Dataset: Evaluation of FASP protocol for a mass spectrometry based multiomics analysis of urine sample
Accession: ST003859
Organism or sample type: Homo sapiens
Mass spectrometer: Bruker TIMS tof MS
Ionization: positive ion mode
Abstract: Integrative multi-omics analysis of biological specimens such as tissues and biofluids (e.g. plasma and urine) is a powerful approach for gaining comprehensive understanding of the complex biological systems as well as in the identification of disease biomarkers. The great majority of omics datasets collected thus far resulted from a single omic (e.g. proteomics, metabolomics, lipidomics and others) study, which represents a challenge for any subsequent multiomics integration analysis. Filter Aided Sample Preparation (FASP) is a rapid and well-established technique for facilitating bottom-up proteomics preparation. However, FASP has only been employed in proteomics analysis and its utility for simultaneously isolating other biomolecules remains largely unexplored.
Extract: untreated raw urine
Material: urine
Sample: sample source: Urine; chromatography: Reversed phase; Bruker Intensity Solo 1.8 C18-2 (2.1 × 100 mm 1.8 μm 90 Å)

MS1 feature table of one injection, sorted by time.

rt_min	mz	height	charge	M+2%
8.36	149.130	6.9e3	-	-
8.36	424.211	6.1e3	1	-
8.36	177.124	3.0e3	-	-
8.36	81.069	2.7e3	-	-
8.36	229.140	2.1e3	-	-
8.36	167.140	1.9e3	-	-
8.36	210.109	1.8e3	-	-
8.37	387.195	8.3e3	1	-
8.37	292.113	6.8e3	-	-
8.37	457.198	4.4e3	1	-
8.37	452.240	3.1e3	1	-
8.37	498.227	2.5e3	-	-
8.37	139.109	2.2e3	-	-
8.37	271.150	2.1e3	-	-
8.37	341.133	1.9e3	-	-
8.37	395.248	1.8e3	-	-
8.38	642.338	6.0e3	1	12
8.38	241.176	6.0e3	1	-
8.38	417.205	5.6e3	1	-
8.38	85.027	3.7e3	-	-
8.38	332.184	2.8e3	-	-
8.38	79.053	2.3e3	-	-
8.38	239.175	1.9e3	-	-
8.39	300.701	4.2e3	-	-
8.39	557.262	3.1e3	-	-
8.39	517.126	2.4e3	-	-
8.39	539.240	2.4e3	1	-
8.39	364.214	1.8e3	-	-
8.40	60.080	5.0e3	-	-
8.40	497.230	2.4e3	-	-
8.40	235.166	1.8e3	-	-
8.41	233.116	3.3e3	-	-
8.41	211.129	2.5e3	-	-
8.41	509.230	2.3e3	-	-
8.41	409.144	2.1e3	-	-
8.42	444.304	5.7e3	1	-
8.42	519.212	3.2e3	-	-
8.42	450.169	1.8e3	1	-
8.42	243.155	1.8e3	-	-
8.42	223.166	5.7e3	-	-
8.42	361.134	3.9e3	1	-
8.42	326.227	3.2e3	1	-
8.42	193.156	1.8e3	-	-
8.42	253.191	1.8e3	-	-
8.43	468.198	6.4e3	1	14
8.43	593.324	4.3e3	1	-
8.43	271.201	4.3e3	1	-
8.43	479.220	3.3e3	1	-
8.43	237.181	2.8e3	-	-
8.43	342.259	1.9e3	1	-
8.44	363.211	7.4e3	-	-
8.44	285.180	6.9e3	-	-
8.44	321.201	5.5e3	-	-
8.44	257.186	4.9e3	1	-
8.44	409.176	2.8e3	-	-
8.44	318.205	2.8e3	-	-
8.44	213.088	2.8e3	-	-
8.44	169.120	2.5e3	-	-
8.44	135.114	2.4e3	-	-
8.44	362.247	2.4e3	-	-
8.44	345.269	2.0e3	-	-
8.44	402.294	1.9e3	-	-
8.44	251.160	1.8e3	-	-
8.44	491.156	1.8e3	-	-
8.45	311.144	8.3e3	-	-
8.45	369.146	6.9e3	1	-
8.45	347.165	6.5e3	1	-
8.45	153.125	4.7e3	1	-
8.45	321.089	4.4e3	1	-
8.45	591.308	3.7e3	1	-
8.45	514.257	3.1e3	1	-
8.46	229.013	2.0e3	-	-
8.47	303.129	4.9e3	1	-
8.47	263.087	3.9e3	1	-
8.47	304.113	3.4e3	-	-
8.47	383.092	3.1e3	-	-
8.48	787.352	3.0e3	1	-
8.48	507.251	2.7e3	-	-
8.48	414.224	2.6e3	1	-
8.48	525.261	2.6e3	-	-
8.48	351.100	1.8e3	-	-
8.49	430.325	4.8e3	-	-
8.49	565.254	2.3e3	1	-
8.49	489.169	1.8e3	1	-
8.50	63.022	5.5e3	-	-
8.50	61.006	4.5e3	-	-
8.50	89.037	4.4e3	-	-
8.50	344.238	3.4e3	1	-
8.50	62.014	3.1e3	-	-
8.50	173.053	1.9e3	-	-
8.51	253.149	4.3e3	-	-
8.52	129.064	7.8e3	-	-
8.52	541.257	1.8e3	-	-
8.52	317.108	1.7e3	-	-
8.53	551.168	9.7e3	-	-
8.53	349.232	6.8e3	1	-
8.53	220.101	5.2e3	-	-
8.53	354.222	5.1e3	1	-
8.53	356.237	4.2e3	-	-
8.53	238.111	3.1e3	-	-
